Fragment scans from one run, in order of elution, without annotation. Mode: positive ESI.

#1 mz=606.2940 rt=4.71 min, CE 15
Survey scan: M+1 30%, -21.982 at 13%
pic 606.2976 / 999, pic 549.2164 / 146, pic 548.2219 / 200, pic 547.2201 / 824, pic 545.2318 / 62, pic 475.2216 / 71, pic 417.9280 / 62, pic 400.9860 / 236, pic 400.9788 / 99, pic 390.9705 / 81, pic 383.1345 / 138, pic 372.8296 / 62, pic 355.0699 / 755, pic 345.9200 / 65, pic 327.0803 / 87, pic 326.9643 / 173, pic 310.3550 / 81, pic 281.0498 / 156, pic 266.9991 / 239, pic 265.0126 / 78, pic 221.0878 / 157, pic 221.0823 / 249, pic 207.0269 / 110, pic 184.0728 / 130, pic 147.0677 / 80, pic 142.1887 / 241, pic 105.1124 / 64, pic 104.1071 / 374

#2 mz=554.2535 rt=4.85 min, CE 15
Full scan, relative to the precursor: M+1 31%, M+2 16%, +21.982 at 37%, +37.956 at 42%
pic 554.2520 / 999, pic 548.2668 / 65, pic 538.2468 / 107, pic 537.2411 / 90, pic 536.2537 / 124, pic 536.2397 / 218, pic 536.2260 / 95, pic 520.2296 / 96, pic 519.2410 / 151, pic 518.2460 / 111, pic 518.2302 / 803, pic 501.2212 / 135, pic 500.2285 / 98, pic 500.2146 / 432, pic 500.2036 / 146, pic 499.2279 / 167, pic 499.2164 / 366, pic 470.1432 / 67, pic 431.2395 / 67, pic 430.2481 / 162, pic 429.2423 / 395, pic 413.2285 / 60, pic 411.2361 / 84, pic 393.2209 / 119, pic 184.0741 / 102, pic 163.9774 / 85, pic 123.0069 / 140, pic 104.1093 / 156

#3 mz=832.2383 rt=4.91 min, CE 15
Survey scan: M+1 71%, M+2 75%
pic 832.2422 / 71, pic 503.1112 / 69, pic 431.0880 / 59, pic 430.0865 / 63, pic 429.0935 / 63, pic 429.0815 / 74, pic 416.0337 / 82, pic 415.0352 / 57, pic 400.9880 / 93, pic 357.0695 / 330, pic 356.0704 / 350, pic 355.0708 / 999, pic 342.0170 / 116, pic 341.0207 / 209, pic 341.0105 / 102, pic 326.9653 / 162, pic 285.0068 / 63, pic 283.0494 / 58, pic 282.0505 / 254, pic 281.0530 / 683, pic 267.9986 / 80, pic 266.9988 / 437, pic 222.0864 / 162, pic 221.0849 / 593, pic 207.0328 / 209, pic 207.0272 / 64, pic 184.0730 / 371, pic 147.0659 / 212

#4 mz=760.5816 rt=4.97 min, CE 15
pic 760.5780 / 217, pic 505.0981 / 55, pic 504.1037 / 100, pic 454.7695 / 57, pic 431.0917 / 93, pic 430.0858 / 70, pic 417.0396 / 77, pic 415.0368 / 81, pic 356.0684 / 165, pic 355.0681 / 141, pic 343.0144 / 219, pic 343.0081 / 66, pic 342.0210 / 239, pic 342.0130 / 72, pic 341.0190 / 131, pic 326.9656 / 191, pic 299.0645 / 52, pic 283.0485 / 429, pic 282.0485 / 305, pic 281.0507 / 714, pic 268.0003 / 81, pic 266.9999 / 179, pic 221.0862 / 247, pic 221.0789 / 72, pic 207.0332 / 220, pic 185.0775 / 192, pic 184.0739 / 999, pic 147.0670 / 199

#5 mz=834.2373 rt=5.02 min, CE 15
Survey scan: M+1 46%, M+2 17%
pic 834.2373 / 251, pic 651.5326 / 82, pic 429.0899 / 79, pic 416.0358 / 93, pic 415.0377 / 87, pic 400.9824 / 68, pic 357.0693 / 331, pic 356.0776 / 144, pic 356.0692 / 495, pic 355.0682 / 999, pic 342.0189 / 140, pic 341.0155 / 187, pic 283.0496 / 259, pic 282.0513 / 218, pic 281.0556 / 268, pic 281.0500 / 492, pic 268.9940 / 79, pic 267.9980 / 196, pic 267.0056 / 78, pic 266.9985 / 343, pic 223.0821 / 116, pic 222.0851 / 216, pic 221.0848 / 502, pic 209.0310 / 62, pic 207.0311 / 221, pic 184.0731 / 214, pic 149.0454 / 80, pic 147.0667 / 209

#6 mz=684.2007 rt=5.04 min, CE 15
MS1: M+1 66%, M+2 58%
pic 684.1965 / 88, pic 431.0872 / 143, pic 430.0996 / 52, pic 430.0850 / 200, pic 429.0899 / 348, pic 429.0813 / 124, pic 400.9837 / 113, pic 357.0734 / 48, pic 356.0706 / 135, pic 355.0705 / 380, pic 343.0187 / 258, pic 342.0161 / 349, pic 341.0174 / 999, pic 324.9869 / 153, pic 324.9801 / 56, pic 282.0517 / 97, pic 281.0516 / 211, pic 268.0001 / 66, pic 266.9984 / 252, pic 266.9931 / 86, pic 222.0826 / 107, pic 221.0852 / 327, pic 209.0335 / 49, pic 207.0363 / 84, pic 207.0310 / 254, pic 149.0457 / 79, pic 148.0641 / 48, pic 147.0653 / 165

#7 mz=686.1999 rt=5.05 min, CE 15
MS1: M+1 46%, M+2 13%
pic 686.2053 / 222, pic 431.0943 / 403, pic 431.0815 / 314, pic 430.0841 / 329, pic 429.0950 / 137, pic 429.0855 / 132, pic 402.9824 / 145, pic 357.0681 / 322, pic 356.0729 / 125, pic 356.0669 / 267, pic 355.0721 / 169, pic 355.0654 / 151, pic 344.0159 / 150, pic 343.0144 / 825, pic 342.0177 / 942, pic 341.0180 / 999, pic 325.9858 / 171, pic 283.0473 / 133, pic 282.0491 / 124, pic 281.0562 / 115, pic 281.0499 / 297, pic 268.9943 / 112, pic 266.9978 / 377, pic 223.0800 / 157, pic 222.0851 / 146, pic 221.0855 / 240, pic 207.0319 / 374, pic 147.0655 / 309

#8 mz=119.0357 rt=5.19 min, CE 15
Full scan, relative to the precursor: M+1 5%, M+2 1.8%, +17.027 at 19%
pic 119.0368 / 999, pic 111.8469 / 250

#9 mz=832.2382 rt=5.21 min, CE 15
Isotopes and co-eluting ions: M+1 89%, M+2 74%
pic 832.2354 / 152, pic 503.1050 / 53, pic 429.0865 / 83, pic 417.0387 / 53, pic 415.0378 / 122, pic 401.9845 / 60, pic 400.9823 / 117, pic 357.0668 / 211, pic 356.0697 / 454, pic 355.0689 / 999, pic 342.0188 / 111, pic 341.0169 / 401, pic 326.9640 / 110, pic 283.0460 / 41, pic 282.0517 / 161, pic 281.0501 / 751, pic 268.0017 / 85, pic 267.0052 / 85, pic 266.9971 / 240, pic 223.0811 / 46, pic 222.0895 / 47, pic 222.0825 / 93, pic 221.0874 / 229, pic 221.0821 / 256, pic 207.0326 / 147, pic 184.0737 / 291, pic 149.0444 / 79, pic 147.0664 / 139

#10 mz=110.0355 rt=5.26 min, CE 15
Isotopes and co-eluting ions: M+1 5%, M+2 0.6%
pic 110.0343 / 999

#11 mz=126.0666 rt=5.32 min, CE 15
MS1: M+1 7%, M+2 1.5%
pic 126.0646 / 710, pic 117.7310 / 81, pic 110.0436 / 84, pic 109.0406 / 737, pic 108.6849 / 999

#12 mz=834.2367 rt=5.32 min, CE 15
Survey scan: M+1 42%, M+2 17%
pic 834.2310 / 138, pic 430.0847 / 94, pic 416.0353 / 86, pic 415.0373 / 118, pic 401.9883 / 133, pic 358.0714 / 94, pic 357.0691 / 550, pic 357.0622 / 233, pic 356.0714 / 906, pic 355.0693 / 999, pic 342.0176 / 99, pic 341.0193 / 231, pic 326.9632 / 98, pic 283.0493 / 264, pic 282.0512 / 479, pic 281.0507 / 904, pic 267.9990 / 121, pic 266.9995 / 274, pic 223.0790 / 179, pic 222.0900 / 105, pic 222.0834 / 132, pic 221.0874 / 262, pic 221.0828 / 265, pic 208.0344 / 110, pic 207.0333 / 184, pic 184.0733 / 529, pic 147.0693 / 132, pic 147.0642 / 171

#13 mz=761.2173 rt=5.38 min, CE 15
pic 761.2179 / 185, pic 623.5083 / 112, pic 504.1009 / 119, pic 431.0877 / 132, pic 429.0878 / 115, pic 417.0286 / 114, pic 415.0335 / 112, pic 357.0702 / 105, pic 355.0680 / 198, pic 343.0223 / 164, pic 343.0127 / 323, pic 342.0165 / 260, pic 341.0190 / 502, pic 328.9640 / 203, pic 327.9691 / 111, pic 326.9684 / 142, pic 285.0481 / 120, pic 283.0532 / 312, pic 283.0448 / 257, pic 282.0498 / 538, pic 281.0504 / 654, pic 223.0812 / 152, pic 222.0861 / 187, pic 221.0853 / 371, pic 207.0321 / 180, pic 185.0757 / 130, pic 184.0733 / 999, pic 147.0666 / 288

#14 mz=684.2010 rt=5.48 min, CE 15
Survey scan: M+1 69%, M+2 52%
pic 684.1969 / 90, pic 432.0856 / 44, pic 431.0910 / 87, pic 430.0893 / 166, pic 429.0880 / 507, pic 402.9832 / 61, pic 400.9832 / 119, pic 359.0287 / 63, pic 357.0669 / 65, pic 356.0686 / 81, pic 355.0695 / 337, pic 343.0133 / 279, pic 342.0164 / 248, pic 341.0174 / 999, pic 325.9883 / 57, pic 324.9861 / 194, pic 282.0500 / 113, pic 281.0515 / 300, pic 267.9984 / 121, pic 266.9982 / 374, pic 225.0443 / 54, pic 222.0833 / 93, pic 221.0842 / 316, pic 208.0318 / 107, pic 207.0335 / 291, pic 207.0287 / 116, pic 149.0440 / 143, pic 147.0666 / 200

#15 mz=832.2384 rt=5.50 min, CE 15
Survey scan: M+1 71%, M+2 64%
pic 832.2415 / 71, pic 503.1046 / 46, pic 429.0892 / 88, pic 416.0381 / 34, pic 415.0358 / 90, pic 401.9850 / 32, pic 400.9842 / 145, pic 357.0674 / 211, pic 356.0703 / 266, pic 355.0704 / 999, pic 343.0147 / 99, pic 342.0173 / 106, pic 341.0223 / 103, pic 341.0146 / 141, pic 326.9651 / 107, pic 283.0491 / 91, pic 282.0529 / 204, pic 281.0514 / 548, pic 267.9967 / 32, pic 266.9985 / 279, pic 265.0163 / 34, pic 222.0850 / 101, pic 221.0839 / 388, pic 207.0332 / 214, pic 184.0730 / 89, pic 149.0445 / 72, pic 148.0668 / 38, pic 147.0655 / 215

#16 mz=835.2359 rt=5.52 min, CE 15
pic 835.2339 / 178, pic 820.6498 / 185, pic 819.7054 / 272, pic 722.1722 / 162, pic 402.9846 / 152, pic 401.9870 / 174, pic 358.0688 / 214, pic 357.0719 / 812, pic 357.0645 / 926, pic 356.0709 / 957, pic 355.0760 / 457, pic 355.0685 / 806, pic 343.0185 / 225, pic 326.9648 / 133, pic 283.0459 / 441, pic 282.0507 / 767, pic 281.0497 / 999, pic 269.0004 / 172, pic 266.9975 / 410, pic 223.0862 / 141, pic 222.0849 / 513, pic 221.0883 / 360, pic 221.0819 / 523, pic 207.0335 / 430, pic 184.0743 / 370, pic 149.0455 / 251, pic 148.0671 / 140, pic 147.0659 / 589

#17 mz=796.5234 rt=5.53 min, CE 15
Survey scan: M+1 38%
pic 796.5154 / 999, pic 788.3138 / 52, pic 740.4686 / 81, pic 739.4739 / 197, pic 739.4584 / 190, pic 739.4392 / 61, pic 738.4587 / 140, pic 738.4415 / 125, pic 737.4557 / 340, pic 737.4420 / 351, pic 728.8868 / 48, pic 713.9165 / 48, pic 698.4924 / 59, pic 687.0415 / 60, pic 615.4708 / 63, pic 592.2082 / 62, pic 589.7128 / 59, pic 575.5073 / 69, pic 558.3082 / 72, pic 523.4776 / 81, pic 523.4706 / 173, pic 402.8253 / 49, pic 296.2892 / 63, pic 281.0572 / 68, pic 281.0489 / 50, pic 185.9603 / 54, pic 184.0760 / 94, pic 184.0704 / 65

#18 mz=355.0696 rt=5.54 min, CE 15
pic 341.0221 / 76, pic 341.0147 / 105, pic 340.1841 / 82, pic 337.2792 / 71, pic 329.2019 / 80, pic 324.9875 / 131, pic 296.2946 / 127, pic 286.7321 / 80, pic 279.1794 / 78, pic 270.1131 / 80, pic 268.9950 / 168, pic 268.9774 / 92, pic 267.9989 / 174, pic 266.9974 / 999, pic 251.9700 / 106, pic 250.9673 / 522, pic 245.1487 / 73, pic 238.1555 / 75, pic 238.1087 / 120, pic 222.9379 / 146, pic 218.8066 / 78, pic 203.0866 / 73, pic 185.1005 / 104, pic 184.1176 / 78, pic 180.0713 / 92, pic 159.1190 / 155, pic 152.1196 / 73, pic 140.1451 / 73

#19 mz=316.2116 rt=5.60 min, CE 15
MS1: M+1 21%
pic 316.2089 / 999, pic 296.1985 / 671, pic 287.1458 / 382, pic 273.2708 / 423, pic 262.1255 / 505, pic 243.0879 / 289, pic 241.1986 / 392, pic 227.1206 / 733, pic 222.1003 / 351, pic 216.0969 / 402, pic 212.1946 / 350, pic 211.0929 / 485, pic 209.1049 / 289, pic 203.0872 / 289, pic 202.0826 / 351, pic 201.1144 / 367, pic 201.1083 / 289, pic 199.1512 / 454, pic 199.1215 / 371, pic 198.1032 / 279, pic 193.1039 / 475, pic 189.1604 / 340, pic 182.0838 / 361, pic 168.0705 / 289, pic 164.1102 / 454, pic 163.1113 / 288, pic 126.0570 / 392, pic 124.0610 / 495

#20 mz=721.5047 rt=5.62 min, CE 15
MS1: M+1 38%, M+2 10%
pic 685.2614 / 318, pic 682.3680 / 254, pic 676.5570 / 263, pic 665.2750 / 291, pic 626.4883 / 527, pic 592.2058 / 318, pic 579.5378 / 291, pic 577.2994 / 318, pic 577.2380 / 327, pic 550.4928 / 318, pic 541.1295 / 327, pic 535.6820 / 245, pic 528.3062 / 436, pic 526.4598 / 354, pic 485.3902 / 245, pic 430.8571 / 463, pic 409.2159 / 309, pic 380.2036 / 272, pic 314.2103 / 636, pic 311.2942 / 245, pic 272.1660 / 245, pic 184.0754 / 999, pic 181.0936 / 327, pic 174.0831 / 291, pic 173.0032 / 309, pic 167.1441 / 291, pic 153.0957 / 336, pic 146.9848 / 345

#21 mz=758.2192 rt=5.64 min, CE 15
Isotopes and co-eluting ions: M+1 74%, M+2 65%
pic 758.2255 / 71, pic 505.1114 / 50, pic 504.1042 / 42, pic 503.1067 / 72, pic 431.0865 / 55, pic 430.0878 / 65, pic 429.0892 / 126, pic 416.0324 / 52, pic 415.0347 / 199, pic 356.0678 / 44, pic 355.0686 / 127, pic 343.0177 / 56, pic 342.0161 / 138, pic 341.0168 / 457, pic 326.9722 / 59, pic 326.9641 / 140, pic 324.9855 / 65, pic 283.0492 / 107, pic 282.0510 / 291, pic 281.0509 / 999, pic 266.9979 / 104, pic 225.0414 / 48, pic 222.0842 / 54, pic 221.0837 / 284, pic 207.0334 / 207, pic 184.0736 / 791, pic 147.0663 / 266, pic 125.0007 / 70

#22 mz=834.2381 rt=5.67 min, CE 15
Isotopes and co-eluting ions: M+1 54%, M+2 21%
pic 834.2333 / 411, pic 402.9868 / 99, pic 358.0645 / 123, pic 357.0697 / 570, pic 356.0762 / 194, pic 356.0669 / 481, pic 355.0698 / 999, pic 343.0159 / 163, pic 342.0143 / 191, pic 341.0159 / 294, pic 328.9634 / 136, pic 326.9664 / 132, pic 295.1050 / 85, pic 283.0469 / 290, pic 282.0576 / 104, pic 282.0493 / 626, pic 281.0514 / 777, pic 268.9969 / 87, pic 267.9975 / 203, pic 266.9967 / 356, pic 223.0796 / 117, pic 222.0850 / 180, pic 221.0844 / 639, pic 209.0299 / 80, pic 207.0320 / 294, pic 184.0730 / 369, pic 149.0460 / 108, pic 147.0651 / 321

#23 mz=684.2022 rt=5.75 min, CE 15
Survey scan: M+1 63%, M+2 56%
pic 431.0847 / 95, pic 430.0901 / 166, pic 429.0958 / 135, pic 429.0857 / 281, pic 402.9778 / 66, pic 400.9841 / 106, pic 359.0297 / 75, pic 356.0746 / 79, pic 356.0663 / 108, pic 355.0729 / 190, pic 355.0656 / 119, pic 343.0131 / 180, pic 342.0181 / 255, pic 341.0181 / 999, pic 325.9867 / 76, pic 324.9893 / 140, pic 283.0512 / 81, pic 282.0467 / 62, pic 281.0513 / 220, pic 266.9988 / 323, pic 266.9924 / 62, pic 222.0885 / 60, pic 221.0914 / 67, pic 221.0834 / 354, pic 207.0333 / 427, pic 202.1080 / 55, pic 149.0448 / 71, pic 147.0662 / 198

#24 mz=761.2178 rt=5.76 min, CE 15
pic 761.2098 / 68, pic 623.4962 / 115, pic 505.1016 / 141, pic 431.0844 / 142, pic 429.0934 / 75, pic 417.0252 / 101, pic 344.0179 / 115, pic 343.0153 / 258, pic 342.0168 / 201, pic 341.0169 / 253, pic 329.9608 / 108, pic 328.9642 / 154, pic 326.9687 / 204, pic 324.9916 / 78, pic 284.0443 / 109, pic 283.0533 / 203, pic 283.0462 / 302, pic 282.0535 / 409, pic 281.0509 / 384, pic 268.9951 / 75, pic 222.0844 / 117, pic 221.0837 / 201, pic 208.0346 / 181, pic 207.0338 / 122, pic 185.0769 / 136, pic 184.0738 / 999, pic 149.0442 / 135, pic 147.0664 / 182

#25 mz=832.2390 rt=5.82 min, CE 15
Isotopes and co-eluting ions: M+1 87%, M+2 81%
pic 832.2504 / 103, pic 832.2289 / 158, pic 429.0927 / 90, pic 417.0367 / 46, pic 415.0338 / 93, pic 357.0672 / 201, pic 356.0779 / 77, pic 356.0685 / 213, pic 355.0694 / 999, pic 343.0149 / 53, pic 342.0185 / 67, pic 341.0194 / 262, pic 341.0123 / 89, pic 326.9681 / 76, pic 326.9608 / 83, pic 299.0625 / 63, pic 283.0502 / 81, pic 283.0427 / 47, pic 282.0497 / 200, pic 281.0514 / 838, pic 266.9982 / 275, pic 222.0906 / 57, pic 221.0875 / 302, pic 221.0826 / 249, pic 207.0337 / 182, pic 184.0753 / 153, pic 184.0713 / 86, pic 147.0657 / 183

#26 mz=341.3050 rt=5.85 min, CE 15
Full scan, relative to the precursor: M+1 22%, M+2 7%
pic 341.3062 / 455, pic 327.2650 / 46, pic 326.9629 / 61, pic 297.2997 / 88, pic 296.2933 / 119, pic 277.1929 / 53, pic 269.1396 / 56, pic 264.9901 / 47, pic 253.1612 / 116, pic 251.9880 / 56, pic 247.2411 / 50, pic 241.2403 / 121, pic 241.2339 / 132, pic 240.2371 / 282, pic 240.2309 / 999, pic 238.9340 / 50, pic 238.2259 / 50, pic 232.8318 / 70, pic 224.0363 / 59, pic 207.8617 / 55, pic 169.9878 / 84, pic 151.0839 / 59, pic 151.0691 / 44, pic 129.0657 / 44, pic 128.0612 / 88, pic 121.0995 / 99, pic 120.0878 / 49, pic 112.0379 / 45

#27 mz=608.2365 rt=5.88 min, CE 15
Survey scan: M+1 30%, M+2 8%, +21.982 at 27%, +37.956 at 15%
pic 608.2343 / 771, pic 594.3044 / 60, pic 521.2056 / 404, pic 520.1936 / 59, pic 504.1884 / 81, pic 503.1907 / 462, pic 473.3569 / 130, pic 429.8587 / 63, pic 401.9855 / 61, pic 400.9786 / 196, pic 369.3384 / 121, pic 367.2042 / 62, pic 367.1907 / 77, pic 357.0724 / 72, pic 357.0645 / 116, pic 356.0743 / 69, pic 356.0666 / 198, pic 355.0703 / 999, pic 326.9676 / 65, pic 282.0495 / 146, pic 281.0519 / 377, pic 267.9966 / 105, pic 266.9978 / 488, pic 250.9644 / 60, pic 221.0840 / 207, pic 207.0338 / 64, pic 149.0468 / 108, pic 147.0667 / 123

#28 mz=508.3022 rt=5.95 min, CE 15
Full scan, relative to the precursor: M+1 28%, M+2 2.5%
pic 500.8690 / 298, pic 491.4880 / 263, pic 467.1918 / 464, pic 466.1869 / 377, pic 463.3388 / 263, pic 463.1927 / 254, pic 448.2484 / 303, pic 447.2406 / 342, pic 421.2750 / 263, pic 413.8088 / 289, pic 392.1862 / 307, pic 387.1252 / 403, pic 354.3070 / 587, pic 350.2202 / 280, pic 327.2891 / 614, pic 300.1896 / 350, pic 284.2309 / 245, pic 265.0857 / 333, pic 215.1215 / 298, pic 187.1077 / 447, pic 178.0623 / 271, pic 155.0114 / 999, pic 149.0378 / 245, pic 137.1344 / 263, pic 136.0643 / 280, pic 125.0025 / 398, pic 113.0327 / 280, pic 103.0382 / 394

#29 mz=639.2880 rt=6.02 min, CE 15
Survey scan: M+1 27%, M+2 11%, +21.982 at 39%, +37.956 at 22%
pic 639.2885 / 999, pic 625.2737 / 14, pic 622.2861 / 19, pic 621.2725 / 20, pic 481.2374 / 15, pic 481.2273 / 29, pic 463.2217 / 135, pic 460.2290 / 16, pic 459.2130 / 42, pic 403.1952 / 12, pic 401.2686 / 29, pic 361.2743 / 36, pic 341.3086 / 33, pic 341.3017 / 12, pic 316.9891 / 15, pic 311.2914 / 11, pic 300.9973 / 12, pic 298.9893 / 12, pic 283.2599 / 20, pic 283.0261 / 18, pic 283.0166 / 97, pic 269.2241 / 11, pic 265.0012 / 11, pic 219.0216 / 10, pic 203.1832 / 11, pic 192.9582 / 22, pic 185.1363 / 11, pic 136.9322 / 66

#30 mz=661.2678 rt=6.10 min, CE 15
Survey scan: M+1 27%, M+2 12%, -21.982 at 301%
pic 661.2681 / 866, pic 643.2566 / 81, pic 607.4022 / 80, pic 607.3917 / 74, pic 581.5059 / 58, pic 551.3339 / 110, pic 551.3190 / 112, pic 525.1850 / 84, pic 495.2763 / 108, pic 495.2647 / 434, pic 492.3143 / 114, pic 489.2748 / 113, pic 485.2006 / 66, pic 482.2188 / 121, pic 482.2052 / 124, pic 482.0876 / 58, pic 481.2057 / 999, pic 480.1942 / 56, pic 439.2095 / 62, pic 388.9392 / 61, pic 384.1371 / 89, pic 383.1406 / 69, pic 364.2214 / 151, pic 327.0784 / 262, pic 304.9567 / 59, pic 302.9708 / 290, pic 302.9638 / 365, pic 184.0756 / 125

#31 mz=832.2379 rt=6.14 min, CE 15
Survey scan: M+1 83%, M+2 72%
pic 832.2378 / 95, pic 815.0310 / 47, pic 503.1054 / 54, pic 429.0888 / 71, pic 416.0360 / 41, pic 415.0421 / 41, pic 415.0332 / 120, pic 400.9873 / 138, pic 357.0713 / 44, pic 357.0644 / 69, pic 356.0682 / 250, pic 355.0695 / 999, pic 343.0107 / 71, pic 342.0241 / 34, pic 342.0171 / 43, pic 341.0167 / 278, pic 327.9649 / 37, pic 326.9638 / 87, pic 283.0470 / 92, pic 282.0507 / 77, pic 281.0507 / 555, pic 266.9992 / 372, pic 223.0881 / 73, pic 222.0872 / 81, pic 221.0854 / 404, pic 207.0306 / 91, pic 184.0742 / 193, pic 147.0669 / 113

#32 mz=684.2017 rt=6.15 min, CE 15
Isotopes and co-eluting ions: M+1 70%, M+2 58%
pic 684.2070 / 74, pic 431.0847 / 88, pic 430.0899 / 153, pic 430.0775 / 35, pic 429.0853 / 251, pic 400.9863 / 64, pic 400.9775 / 34, pic 359.0246 / 43, pic 357.0652 / 110, pic 356.0676 / 154, pic 355.0715 / 164, pic 355.0640 / 93, pic 343.0205 / 87, pic 343.0099 / 79, pic 342.0181 / 351, pic 341.0170 / 999, pic 324.9852 / 128, pic 281.0507 / 213, pic 268.9988 / 50, pic 268.0023 / 81, pic 266.9983 / 133, pic 222.0847 / 97, pic 221.0847 / 350, pic 208.0303 / 56, pic 207.0318 / 427, pic 149.0462 / 72, pic 148.0644 / 39, pic 147.0663 / 189

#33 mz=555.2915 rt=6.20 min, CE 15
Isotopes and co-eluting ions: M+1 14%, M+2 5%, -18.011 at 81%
pic 537.2843 / 29, pic 401.2874 / 23, pic 393.2420 / 56, pic 317.0633 / 41, pic 315.2780 / 26, pic 314.2749 / 113, pic 313.2739 / 999, pic 243.0285 / 23, pic 155.0110 / 979, pic 123.1184 / 30, pic 109.0989 / 36, pic 109.0279 / 34

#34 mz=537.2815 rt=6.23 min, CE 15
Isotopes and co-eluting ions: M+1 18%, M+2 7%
pic 537.2737 / 104, pic 496.3571 / 59, pic 447.2598 / 39, pic 432.2871 / 44, pic 416.0410 / 70, pic 416.0275 / 54, pic 401.2675 / 71, pic 401.2525 / 32, pic 371.1897 / 35, pic 355.3212 / 72, pic 348.2088 / 34, pic 326.9616 / 50, pic 314.2820 / 81, pic 314.2752 / 45, pic 313.2755 / 999, pic 283.2629 / 33, pic 283.0532 / 61, pic 283.0460 / 35, pic 282.2799 / 40, pic 282.0518 / 55, pic 281.0536 / 276, pic 248.2306 / 38, pic 231.1266 / 32, pic 224.0680 / 33, pic 195.9882 / 41, pic 155.0117 / 314, pic 147.0690 / 54, pic 133.0133 / 35

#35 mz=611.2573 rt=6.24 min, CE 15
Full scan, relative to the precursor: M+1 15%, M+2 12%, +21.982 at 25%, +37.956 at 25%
pic 611.2615 / 999, pic 593.2496 / 91, pic 583.2737 / 143, pic 528.2194 / 93, pic 527.2101 / 278, pic 509.2070 / 462, pic 431.1930 / 97, pic 403.9805 / 95, pic 400.9799 / 145, pic 356.0707 / 128, pic 355.0714 / 337, pic 327.9669 / 130, pic 313.2751 / 181, pic 312.2999 / 103, pic 283.9291 / 103, pic 283.0464 / 124, pic 282.0447 / 179, pic 281.0520 / 118, pic 281.0463 / 149, pic 266.9980 / 581, pic 261.0927 / 109, pic 222.0833 / 177, pic 221.0889 / 103, pic 221.0786 / 122, pic 192.9456 / 91, pic 169.1304 / 217, pic 147.0654 / 194, pic 136.9299 / 150

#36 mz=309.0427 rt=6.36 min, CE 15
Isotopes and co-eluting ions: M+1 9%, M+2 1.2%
pic 293.2289 / 610, pic 293.1944 / 636, pic 291.2110 / 908, pic 290.1755 / 493, pic 265.1818 / 999, pic 262.1829 / 675, pic 253.1583 / 529, pic 253.1533 / 385, pic 252.9668 / 428, pic 250.9710 / 662, pic 241.0700 / 363, pic 240.0777 / 454, pic 230.1615 / 389, pic 218.1152 / 726, pic 208.0410 / 629, pic 207.1170 / 376, pic 202.0836 / 467, pic 189.1039 / 389, pic 184.1027 / 389, pic 181.0072 / 571, pic 176.9997 / 532, pic 174.9940 / 762, pic 155.0828 / 638, pic 151.0521 / 415, pic 145.1028 / 636, pic 143.0834 / 623, pic 121.0109 / 714, pic 101.1091 / 519

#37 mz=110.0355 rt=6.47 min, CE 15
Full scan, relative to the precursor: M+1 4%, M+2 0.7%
pic 108.0443 / 575, pic 105.9801 / 787, pic 104.0950 / 999, pic 103.9326 / 908

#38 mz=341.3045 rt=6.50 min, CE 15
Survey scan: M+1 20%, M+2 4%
pic 341.3033 / 656, pic 327.9729 / 71, pic 326.9614 / 101, pic 325.9958 / 95, pic 324.9895 / 131, pic 324.9812 / 73, pic 314.1231 / 85, pic 296.1853 / 51, pic 294.1846 / 56, pic 287.1209 / 51, pic 262.1110 / 58, pic 241.2354 / 90, pic 240.2334 / 999, pic 212.9622 / 56, pic 204.1140 / 71, pic 197.1253 / 63, pic 193.1673 / 58, pic 181.0903 / 78, pic 179.1194 / 49, pic 171.1153 / 54, pic 170.0784 / 63, pic 162.0920 / 97, pic 159.0898 / 88, pic 146.0784 / 54, pic 135.0563 / 66, pic 126.0956 / 68, pic 107.0854 / 85, pic 105.0665 / 51

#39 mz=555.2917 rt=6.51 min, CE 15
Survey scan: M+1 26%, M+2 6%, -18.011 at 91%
pic 313.2744 / 154, pic 311.0357 / 31, pic 311.0291 / 48, pic 291.0702 / 702, pic 179.0436 / 51, pic 159.0283 / 999, pic 155.0112 / 109, pic 137.0477 / 37

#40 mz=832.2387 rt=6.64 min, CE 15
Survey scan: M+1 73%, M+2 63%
pic 832.2349 / 65, pic 649.5083 / 37, pic 429.0899 / 130, pic 415.0384 / 51, pic 415.0285 / 36, pic 400.9770 / 36, pic 357.0661 / 231, pic 356.0737 / 241, pic 355.0685 / 999, pic 344.9701 / 36, pic 341.0192 / 233, pic 326.9674 / 41, pic 324.9838 / 63, pic 299.0631 / 68, pic 283.0510 / 51, pic 282.0530 / 259, pic 281.0518 / 634, pic 268.9989 / 39, pic 267.9992 / 41, pic 267.0054 / 37, pic 266.9971 / 211, pic 222.0861 / 46, pic 221.0856 / 665, pic 207.0325 / 246, pic 184.0739 / 442, pic 148.0628 / 40, pic 147.0666 / 234, pic 125.0018 / 49

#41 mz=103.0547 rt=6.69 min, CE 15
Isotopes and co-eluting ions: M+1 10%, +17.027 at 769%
pic 103.0555 / 999, pic 102.0470 / 651

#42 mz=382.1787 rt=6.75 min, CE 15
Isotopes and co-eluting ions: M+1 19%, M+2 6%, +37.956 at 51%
pic 338.1882 / 21, pic 187.0937 / 36, pic 186.1020 / 115, pic 185.0983 / 999, pic 170.0752 / 30, pic 157.0667 / 30, pic 127.0324 / 58, pic 126.0250 / 266, pic 125.0172 / 63

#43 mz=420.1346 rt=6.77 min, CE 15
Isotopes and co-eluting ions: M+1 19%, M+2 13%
pic 420.1341 / 200, pic 371.0665 / 50, pic 361.0633 / 65, pic 335.0638 / 145, pic 334.0716 / 196, pic 334.0649 / 69, pic 333.0663 / 999, pic 317.0774 / 55, pic 317.0692 / 54, pic 317.0594 / 38, pic 268.0475 / 59, pic 267.0481 / 55, pic 260.9694 / 85, pic 230.0437 / 39, pic 227.9644 / 33, pic 225.0519 / 44, pic 224.0609 / 37, pic 223.0551 / 407, pic 209.9667 / 46, pic 209.0345 / 42, pic 208.0318 / 87, pic 207.9718 / 292, pic 207.9662 / 65, pic 179.9747 / 49, pic 165.0451 / 34, pic 163.9809 / 87, pic 159.1193 / 61, pic 143.0858 / 36

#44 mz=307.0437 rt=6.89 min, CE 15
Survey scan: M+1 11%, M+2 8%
pic 303.9681 / 562, pic 290.1715 / 375, pic 258.0789 / 552, pic 253.1557 / 500, pic 252.8985 / 520, pic 237.0727 / 427, pic 215.1228 / 406, pic 207.1227 / 375, pic 202.9512 / 469, pic 199.1011 / 385, pic 180.1014 / 448, pic 175.0016 / 462, pic 170.0615 / 437, pic 167.0733 / 448, pic 165.9882 / 583, pic 158.0820 / 999, pic 158.0659 / 406, pic 149.0974 / 434, pic 138.8480 / 520, pic 135.0828 / 437, pic 133.9676 / 562, pic 133.0901 / 457, pic 132.0816 / 375, pic 130.0662 / 677, pic 128.8711 / 448, pic 124.0757 / 562, pic 109.0659 / 510, pic 102.0209 / 677

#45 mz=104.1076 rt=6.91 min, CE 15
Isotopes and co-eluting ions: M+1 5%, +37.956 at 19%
pic 104.1088 / 999

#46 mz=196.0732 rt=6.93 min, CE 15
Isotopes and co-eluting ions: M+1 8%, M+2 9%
pic 196.0771 / 999, pic 180.1559 / 672, pic 169.1386 / 509, pic 168.0585 / 763, pic 152.1482 / 617, pic 143.0840 / 400, pic 140.0503 / 272, pic 125.1625 / 418, pic 124.9912 / 272

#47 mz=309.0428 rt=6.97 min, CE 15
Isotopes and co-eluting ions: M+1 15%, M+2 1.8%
pic 269.9980 / 386, pic 265.1985 / 300, pic 253.2253 / 300, pic 250.1596 / 289, pic 243.0977 / 300, pic 236.1294 / 418, pic 231.0907 / 289, pic 224.9065 / 396, pic 224.1700 / 289, pic 222.9353 / 428, pic 220.1290 / 279, pic 195.1068 / 310, pic 192.1024 / 300, pic 189.1302 / 279, pic 184.0090 / 321, pic 181.0117 / 999, pic 180.9589 / 268, pic 176.1072 / 395, pic 169.0675 / 332, pic 167.0819 / 279, pic 160.1133 / 407, pic 155.0303 / 310, pic 154.0564 / 750, pic 150.0982 / 300, pic 138.9550 / 289, pic 124.0384 / 386, pic 116.0525 / 728, pic 105.0688 / 332

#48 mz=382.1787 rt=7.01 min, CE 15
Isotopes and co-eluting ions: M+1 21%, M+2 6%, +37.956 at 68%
pic 338.1923 / 26, pic 186.1011 / 121, pic 185.0981 / 999, pic 170.0741 / 21, pic 157.0675 / 34, pic 127.0308 / 34, pic 126.0251 / 274, pic 125.0165 / 62

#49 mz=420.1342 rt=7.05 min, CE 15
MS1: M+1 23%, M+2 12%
pic 361.0614 / 155, pic 348.2978 / 180, pic 346.1027 / 127, pic 341.2692 / 152, pic 335.0607 / 145, pic 334.0735 / 248, pic 333.0709 / 999, pic 333.0630 / 780, pic 318.2841 / 113, pic 306.1402 / 113, pic 304.2289 / 131, pic 301.1902 / 145, pic 299.2097 / 176, pic 255.1626 / 120, pic 224.0586 / 134, pic 223.0551 / 713, pic 218.0077 / 173, pic 208.0298 / 359, pic 208.0124 / 191, pic 207.9696 / 131, pic 193.0445 / 222, pic 192.0392 / 258, pic 184.0108 / 138, pic 179.9775 / 138, pic 174.9926 / 229, pic 163.9825 / 155, pic 156.0755 / 138, pic 133.1002 / 155

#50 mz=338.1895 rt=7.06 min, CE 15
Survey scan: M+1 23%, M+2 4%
pic 319.1563 / 88, pic 301.1432 / 519, pic 284.1164 / 76, pic 283.1353 / 73, pic 279.1122 / 65, pic 267.0928 / 79, pic 222.1202 / 76, pic 193.1350 / 60, pic 187.0980 / 85, pic 187.0890 / 59, pic 185.0977 / 999, pic 181.1034 / 155, pic 180.1015 / 165, pic 180.0952 / 134, pic 170.0508 / 200, pic 157.0684 / 81, pic 153.0229 / 237, pic 152.0407 / 222, pic 146.1075 / 54, pic 142.0547 / 82, pic 140.0381 / 99, pic 128.0206 / 59, pic 126.0248 / 350, pic 125.0191 / 99, pic 122.0287 / 165, pic 119.0174 / 54, pic 109.0299 / 77, pic 108.0122 / 85

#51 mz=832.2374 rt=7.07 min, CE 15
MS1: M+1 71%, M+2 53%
pic 832.2452 / 114, pic 832.2256 / 65, pic 503.1047 / 60, pic 430.0869 / 92, pic 429.0834 / 62, pic 417.0338 / 56, pic 416.0401 / 106, pic 415.0344 / 149, pic 402.9817 / 70, pic 401.9855 / 72, pic 400.9834 / 122, pic 357.0688 / 203, pic 356.0699 / 330, pic 355.0690 / 962, pic 341.0169 / 217, pic 339.9905 / 60, pic 326.9658 / 56, pic 283.0460 / 81, pic 282.0527 / 146, pic 281.0515 / 734, pic 266.9995 / 202, pic 266.9929 / 58, pic 222.0889 / 70, pic 221.0853 / 502, pic 209.0278 / 60, pic 184.0740 / 999, pic 147.0663 / 121, pic 125.0006 / 122

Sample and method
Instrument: Waters SYNAPT G2-S
